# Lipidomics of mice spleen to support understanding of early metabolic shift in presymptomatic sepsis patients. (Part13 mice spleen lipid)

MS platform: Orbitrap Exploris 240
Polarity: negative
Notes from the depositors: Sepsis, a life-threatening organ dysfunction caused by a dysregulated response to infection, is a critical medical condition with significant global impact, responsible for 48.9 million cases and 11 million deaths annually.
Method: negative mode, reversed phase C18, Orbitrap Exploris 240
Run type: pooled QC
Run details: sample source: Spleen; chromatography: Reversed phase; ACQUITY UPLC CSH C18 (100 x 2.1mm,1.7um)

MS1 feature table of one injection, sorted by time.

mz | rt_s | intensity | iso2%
429.050 | 45 | 3.5e5 | -
576.041 | 45 | 3.5e5 | -
382.949 | 45 | 3.4e5 | -
400.944 | 45 | 3.3e5 | -
425.933 | 45 | 3.3e5 | -
487.113 | 45 | 2.9e5 | -
224.027 | 46 | 1.3e6 | 8
226.007 | 46 | 1.3e6 | -
405.011 | 46 | 9.8e5 | 12
375.024 | 46 | 7.5e5 | -
227.005 | 46 | 7.4e5 | -
203.087 | 46 | 7.3e5 | -
459.980 | 46 | 5.9e5 | -
240.059 | 46 | 5.5e5 | -
384.950 | 46 | 4.4e5 | -
241.057 | 46 | 3.8e5 | -
338.984 | 46 | 3.6e5 | -
339.056 | 46 | 3.4e5 | -
447.062 | 46 | 2.9e5 | -
503.085 | 46 | 1.9e6 | 21
608.036 | 46 | 1.7e6 | 34
449.951 | 46 | 1.0e6 | 39
433.964 | 46 | 5.9e5 | -
399.035 | 46 | 5.5e5 | -
321.982 | 46 | 5.2e5 | -
381.987 | 46 | 4.6e5 | -
377.947 | 46 | 3.2e5 | -
203.074 | 46 | 2.8e5 | -
502.859 | 46 | 2.6e5 | -
363.924 | 47 | 2.3e6 | 70
327.034 | 47 | 8.0e5 | -
530.043 | 47 | 7.3e5 | -
423.935 | 47 | 7.0e5 | -
439.922 | 47 | 6.1e5 | -
444.988 | 47 | 5.6e5 | -
371.958 | 47 | 5.4e5 | -
265.148 | 47 | 5.0e5 | -
441.919 | 47 | 4.3e5 | 30
396.959 | 47 | 3.6e5 | -
329.030 | 47 | 3.5e5 | -
371.041 | 47 | 3.4e5 | -
328.955 | 47 | 3.3e5 | -
479.943 | 47 | 3.2e5 | -
461.019 | 48 | 8.0e5 | -
301.006 | 48 | 5.9e5 | -
367.918 | 48 | 3.8e5 | -
668.003 | 48 | 3.1e5 | -
507.025 | 48 | 2.6e5 | -
261.114 | 48 | 2.6e5 | -
549.090 | 48 | 1.7e6 | -
568.014 | 48 | 1.1e6 | 54
297.153 | 48 | 6.1e5 | 53
581.041 | 48 | 3.7e5 | -
463.912 | 48 | 2.6e5 | -
505.046 | 49 | 4.9e5 | -
293.087 | 49 | 3.0e5 | -
389.076 | 49 | 3.0e5 | -
373.039 | 49 | 2.5e6 | 19
409.930 | 49 | 1.9e6 | 72
419.959 | 49 | 1.7e6 | 34
285.065 | 49 | 1.4e6 | -
818.110 | 49 | 1.0e6 | 54
451.016 | 49 | 9.1e5 | 19
415.086 | 49 | 7.1e5 | -
283.066 | 49 | 6.8e5 | -
565.012 | 49 | 6.7e5 | -
417.046 | 49 | 4.7e5 | -
401.993 | 49 | 3.7e5 | -
622.052 | 49 | 3.4e5 | -
413.923 | 49 | 3.2e5 | -
612.024 | 49 | 3.2e5 | -
391.964 | 49 | 3.2e5 | -
653.101 | 49 | 2.9e5 | -
607.985 | 49 | 2.6e5 | -
367.987 | 49 | 2.5e5 | -
469.021 | 49 | 2.4e5 | -
487.993 | 50 | 1.5e6 | 26
682.055 | 50 | 9.4e5 | 44
603.991 | 50 | 8.5e5 | 85
429.987 | 50 | 6.6e5 | -
399.901 | 50 | 6.6e5 | 98
469.941 | 50 | 3.5e5 | -
403.895 | 50 | 2.6e5 | -
459.913 | 50 | 2.6e5 | -
417.961 | 50 | 2.4e5 | -
477.964 | 51 | 2.6e6 | 52
511.162 | 51 | 7.6e5 | -
540.115 | 51 | 5.2e5 | -
530.086 | 51 | 5.1e5 | -
609.056 | 51 | 3.5e5 | -
627.982 | 51 | 3.0e5 | -
462.039 | 51 | 2.5e5 | -
461.001 | 51 | 1.5e6 | 16
317.101 | 51 | 1.1e6 | -
414.995 | 51 | 9.2e5 | -
655.062 | 51 | 9.1e5 | -
495.048 | 51 | 4.0e5 | -
535.019 | 51 | 3.7e5 | -
325.996 | 51 | 3.0e5 | -
336.025 | 51 | 2.9e5 | -
345.032 | 51 | 2.9e5 | -
309.174 | 51 | 2.4e5 | -
642.033 | 52 | 9.1e5 | 56
652.062 | 53 | 2.0e6 | 35
311.169 | 53 | 1.4e6 | -
623.109 | 53 | 1.2e6 | 40
300.026 | 53 | 1.1e6 | -
301.023 | 53 | 8.1e5 | -
652.121 | 53 | 5.8e5 | -
592.005 | 53 | 4.3e5 | 30
425.053 | 53 | 3.7e5 | 64
445.060 | 53 | 3.6e5 | -
568.129 | 53 | 3.6e5 | -
563.051 | 53 | 3.0e5 | -
712.028 | 53 | 2.9e5 | -
313.078 | 53 | 1.9e6 | 16
388.155 | 53 | 1.5e6 | -
651.122 | 53 | 8.0e5 | -
441.937 | 53 | 7.5e5 | 16
756.073 | 53 | 6.9e5 | 48
697.127 | 53 | 6.9e5 | 55
451.966 | 53 | 6.8e5 | -
507.983 | 53 | 6.5e5 | 17
473.054 | 53 | 6.2e5 | 25
479.030 | 53 | 5.9e5 | 24
396.001 | 53 | 5.9e5 | -
470.978 | 53 | 5.8e5 | -
401.052 | 53 | 5.3e5 | -
456.005 | 53 | 4.2e5 | -
716.053 | 53 | 3.7e5 | -
403.048 | 53 | 3.6e5 | -
678.080 | 53 | 3.1e5 | -
433.043 | 53 | 2.9e5 | -
472.056 | 53 | 2.4e5 | -
445.976 | 54 | 6.3e5 | -
497.954 | 54 | 6.2e5 | 62
606.057 | 54 | 4.0e5 | 31
460.949 | 54 | 3.8e5 | 69
497.034 | 55 | 3.3e5 | -
209.013 | 55 | 1.4e6 | -
433.956 | 55 | 9.7e5 | 47
666.059 | 55 | 7.3e5 | 40
423.927 | 55 | 4.2e5 | 84
443.985 | 56 | 5.3e5 | -
519.043 | 57 | 2.7e5 | 25
473.074 | 57 | 4.1e5 | -
210.950 | 58 | 6.5e5 | -
219.845 | 58 | 3.1e5 | -
579.065 | 58 | 2.4e5 | -
325.184 | 59 | 9.6e5 | 5
224.027 | 59 | 4.7e5 | -
225.025 | 59 | 3.8e5 | -
519.006 | 59 | 6.7e5 | 32
233.155 | 59 | 4.3e5 | -
537.931 | 59 | 3.8e5 | 54
501.099 | 59 | 3.6e5 | -
547.960 | 59 | 2.7e5 | -
507.939 | 60 | 2.0e6 | 49
533.059 | 60 | 1.9e6 | -
612.330 | 60 | 1.6e6 | -
551.983 | 60 | 1.4e6 | 53
497.910 | 60 | 9.2e5 | 76
517.968 | 61 | 6.9e5 | 23
740.042 | 61 | 6.5e5 | -
538.315 | 61 | 5.6e5 | -
741.042 | 61 | 5.2e5 | 25
651.122 | 61 | 5.2e5 | 45
359.084 | 61 | 1.4e6 | 18
562.012 | 61 | 1.0e6 | 30
716.052 | 61 | 5.2e5 | 90
349.055 | 61 | 4.3e5 | -
565.012 | 62 | 1.2e6 | -
475.052 | 62 | 5.6e5 | -
575.905 | 62 | 3.4e5 | -
524.278 | 63 | 2.4e6 | -
756.072 | 63 | 1.5e6 | 50
816.040 | 63 | 6.5e5 | 56
727.120 | 63 | 3.1e5 | -
295.228 | 63 | 2.6e5 | -
533.997 | 63 | 1.3e6 | 24
517.935 | 63 | 7.5e5 | 18
579.064 | 63 | 6.5e5 | -
477.050 | 63 | 5.8e5 | 68
573.032 | 63 | 5.3e5 | -
906.090 | 63 | 4.6e5 | -
893.039 | 63 | 4.3e5 | -
555.027 | 63 | 4.2e5 | -
656.317 | 63 | 4.0e5 | -
718.288 | 63 | 3.7e5 | -
201.071 | 63 | 3.6e5 | -
754.094 | 63 | 3.2e5 | -
495.048 | 63 | 3.1e5 | -
461.078 | 63 | 2.8e5 | -
449.043 | 64 | 1.8e6 | 21
599.060 | 64 | 1.4e6 | -
671.099 | 64 | 1.3e6 | -
203.087 | 64 | 1.1e6 | -
521.082 | 64 | 1.0e6 | -
431.031 | 64 | 9.2e5 | 23
317.037 | 64 | 9.2e5 | -
